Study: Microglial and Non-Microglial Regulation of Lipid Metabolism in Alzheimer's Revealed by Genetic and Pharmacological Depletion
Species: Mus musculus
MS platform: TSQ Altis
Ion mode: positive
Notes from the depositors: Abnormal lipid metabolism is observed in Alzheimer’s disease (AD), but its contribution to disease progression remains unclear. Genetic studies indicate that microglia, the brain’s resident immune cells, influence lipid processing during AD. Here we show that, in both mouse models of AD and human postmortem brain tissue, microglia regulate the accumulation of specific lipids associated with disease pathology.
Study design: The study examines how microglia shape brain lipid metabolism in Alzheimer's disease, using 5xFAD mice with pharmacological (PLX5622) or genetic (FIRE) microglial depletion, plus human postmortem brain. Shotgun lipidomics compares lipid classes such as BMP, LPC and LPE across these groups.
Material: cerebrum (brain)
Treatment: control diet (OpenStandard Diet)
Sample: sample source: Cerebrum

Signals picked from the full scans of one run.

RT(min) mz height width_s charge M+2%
5.50 944.0 6.0e5 4 - -
5.50 611.4 5.0e5 6 - -
5.50 944.7 3.4e5 47 - -
5.50 610.6 2.6e5 4 - -
5.50 874.0 2.6e5 6 - -
5.50 923.2 2.5e5 33 - -
5.50 913.0 2.4e5 5 - -
5.50 955.5 2.3e5 18 - -
5.50 989.0 2.1e5 6 - -
5.50 906.2 2.1e5 19 - -
5.52 949.8 3.6e5 9 - -
5.52 640.2 2.4e5 3 - -
5.52 826.0 2.3e5 3 - -
5.52 975.5 2.2e5 14 - -
5.52 862.9 2.1e5 9 - -
5.52 652.5 2.1e5 37 - -
5.53 732.5 7.8e5 4 - -
5.53 895.4 5.3e5 3 - -
5.53 873.2 2.1e5 14 - -
5.54 926.6 4.3e5 5 - -
5.54 673.3 3.9e5 14 - -
5.54 927.2 3.3e5 10 - -
5.54 957.8 2.9e5 9 - -
5.54 969.5 2.5e5 6 - -
5.54 919.0 2.4e5 6 - -
5.56 903.7 3.5e5 14 - -
5.56 956.3 2.6e5 18 - -
5.57 620.5 3.4e5 4 - -
5.57 925.6 3.3e5 48 - -
5.57 908.7 2.8e5 68 - -
5.57 634.5 2.5e5 22 - -
5.57 862.0 2.2e5 9 - -
5.57 893.9 2.2e5 10 - -
5.57 964.6 2.1e5 13 - -
5.58 899.1 3.9e5 13 - -
5.58 677.1 3.1e5 6 - -
5.58 955.0 3.0e5 22 - -
5.58 689.2 2.2e5 6 - -
5.58 663.4 2.2e5 27 - -
5.58 618.7 2.2e5 11 - -
5.60 856.6 9.4e5 3 - -
5.60 858.7 3.1e5 40 - -
5.60 962.4 3.1e5 15 - -
5.60 998.8 2.4e5 22 - -
5.60 656.2 2.3e5 5 - -
5.60 869.1 2.1e5 17 - -
5.61 979.4 4.3e5 9 - -
5.61 978.4 4.0e5 8 - -
5.61 645.7 3.6e5 6 - -
5.61 911.7 2.7e5 6 - -
5.61 871.1 2.4e5 13 - -
5.62 678.0 4.4e5 6 - -
5.62 726.5 3.2e5 308 - -
5.62 675.7 3.0e5 16 - -
5.62 996.3 2.8e5 9 - -
5.62 986.3 2.4e5 13 - -
5.62 922.6 2.3e5 39 - -
5.64 685.4 3.6e5 6 - -
5.64 685.9 3.6e5 4 - -
5.64 876.6 3.0e5 22 - -
5.64 940.9 2.8e5 34 - -
5.64 876.1 2.8e5 12 - -
5.64 968.7 2.6e5 48 - -
5.64 827.3 2.5e5 10 - -
5.64 889.2 2.1e5 5 - -
5.65 600.4 7.9e5 4 - -
5.65 906.7 4.6e5 8 - -
5.65 907.6 4.5e5 7 - -
5.65 883.7 3.8e5 33 - -
5.65 970.8 3.0e5 38 - -
5.65 890.3 2.7e5 9 1 -
5.65 703.8 2.7e5 14 - -
5.65 992.7 2.7e5 18 - -
5.65 904.1 2.5e5 14 - -
5.65 977.8 2.2e5 24 - -
5.66 873.7 4.7e5 4 1 -
5.66 935.8 4.4e5 5 - -
5.66 748.0 4.1e5 6 - -
5.66 998.2 2.5e5 26 1 -
5.66 980.7 2.5e5 21 - -
5.66 985.8 2.5e5 18 - -
5.66 983.1 2.4e5 26 - -
5.66 931.2 2.4e5 8 - -
5.66 956.8 2.2e5 31 - -
5.68 616.4 6.1e5 3 - -
5.68 719.5 5.3e5 10 - -
5.68 720.6 4.4e5 20 - -
5.68 673.0 3.1e5 6 - -
5.68 901.9 2.9e5 15 - -
5.68 949.5 2.8e5 11 - -
5.68 991.1 2.4e5 27 - -
5.68 923.8 2.2e5 34 - -
5.68 964.4 2.2e5 10 - -
5.68 969.0 2.2e5 9 - -
5.69 643.3 6.0e5 5 - -
5.69 644.5 4.1e5 6 - -
5.69 715.9 4.0e5 5 - -
5.69 910.5 3.6e5 6 - -
5.69 871.6 3.6e5 25 - -
5.69 987.5 2.3e5 6 - -
5.69 963.6 2.2e5 24 - -
5.69 625.4 2.1e5 21 - -
5.70 861.6 5.8e5 4 - -
5.70 727.7 3.1e5 21 - -
5.70 993.9 2.3e5 5 - -
5.70 921.6 2.2e5 38 - -
5.70 951.3 2.1e5 24 - -
5.72 896.1 4.8e5 18 1 -
5.72 972.7 3.1e5 22 - -
5.72 617.2 2.9e5 7 - -
5.72 955.7 2.8e5 20 - -
5.72 678.6 2.1e5 36 - -
5.73 836.6 9.0e5 3 - -
5.73 674.6 5.5e5 20 - -
5.73 748.5 4.6e5 18 - -
5.73 826.8 3.1e5 5 - -
5.73 707.7 2.8e5 12 - -
5.73 968.1 2.7e5 10 - -
5.73 881.7 2.3e5 26 - -
5.73 980.4 2.3e5 12 - -
5.73 976.5 2.2e5 26 - -
5.74 728.6 5.0e5 4 - -
5.74 908.1 3.7e5 12 - -
5.74 941.8 3.3e5 47 - -
5.74 962.8 2.6e5 8 - -
5.74 922.2 2.2e5 27 - -
5.76 709.5 6.9e5 22 - -
5.76 749.6 4.9e5 20 - -
5.76 916.9 2.7e5 47 - -
5.77 689.3 6.9e5 5 - -
5.77 844.4 3.8e5 6 - -
5.77 932.6 2.5e5 29 - -
5.77 957.2 2.4e5 38 - -
5.77 699.9 2.4e5 11 - -
5.77 950.4 2.1e5 21 - -
5.78 957.9 3.2e5 10 1 -
5.80 646.5 5.8e5 3 - -
5.80 938.8 2.7e5 49 - -
5.80 868.8 2.7e5 37 - -
5.80 987.7 2.4e5 14 - -
5.80 977.2 2.3e5 12 - -
5.81 929.5 4.5e5 9 1 -
5.81 639.2 3.1e5 6 - -
5.81 998.6 2.9e5 11 - -
5.81 886.7 2.9e5 19 - -
5.81 651.3 2.6e5 6 1 -
5.81 928.5 2.5e5 35 - -
5.81 947.9 2.3e5 53 - -
5.81 964.8 2.2e5 28 - -
5.81 937.9 2.2e5 14 - -
5.82 656.5 4.5e5 3 - -
5.82 829.8 4.0e5 11 - -
5.82 936.6 2.6e5 18 - -
5.82 914.3 2.4e5 6 - -
5.82 975.8 2.3e5 12 - -
5.84 721.6 4.4e5 14 - -
5.84 606.4 3.4e5 5 - -
5.84 607.3 3.3e5 6 - -
5.84 891.9 3.2e5 14 - -
5.84 859.0 2.9e5 9 - -
5.84 671.8 2.2e5 9 - -
5.85 674.3 6.8e5 10 - -
5.85 673.1 5.5e5 18 - -
5.85 609.5 2.5e5 39 - -
5.85 925.0 2.3e5 15 - -
5.86 859.6 5.1e5 8 1 -
5.86 981.3 3.8e5 7 - -
5.86 890.9 2.3e5 9 - -
5.86 921.9 2.1e5 8 - -
5.88 904.6 3.0e5 40 - -
5.88 859.9 3.0e5 11 - -
5.88 883.1 2.6e5 14 - -
5.88 710.2 2.5e5 10 - -
5.88 667.0 2.4e5 37 - -
5.88 845.0 2.3e5 6 - -
5.88 988.4 2.3e5 10 - -
5.88 935.5 2.3e5 13 - -
5.88 924.1 2.2e5 17 - -
5.89 733.5 8.1e5 3 - -
5.89 910.8 4.1e5 10 - -
5.89 911.9 3.9e5 21 1 -
5.89 869.7 3.2e5 33 - -
5.89 905.7 3.1e5 22 - -
5.89 909.7 3.0e5 6 - -
5.89 866.7 2.9e5 30 - -
5.89 895.6 2.8e5 21 - -
5.89 917.5 2.6e5 18 - -
5.89 874.2 2.5e5 11 - -
5.89 976.1 2.4e5 14 - -
5.89 676.4 2.2e5 14 - -
5.89 979.1 2.1e5 13 - -
5.91 853.6 4.1e5 25 - -
5.91 982.6 3.8e5 14 1 -
5.91 981.8 3.1e5 10 - -
5.91 852.3 2.8e5 6 - -
5.91 929.1 2.4e5 309 - -
5.91 963.4 2.2e5 22 - -
5.91 994.3 2.1e5 7 1 -
5.92 824.6 6.7e5 6 - -
5.92 926.3 2.3e5 19 - -
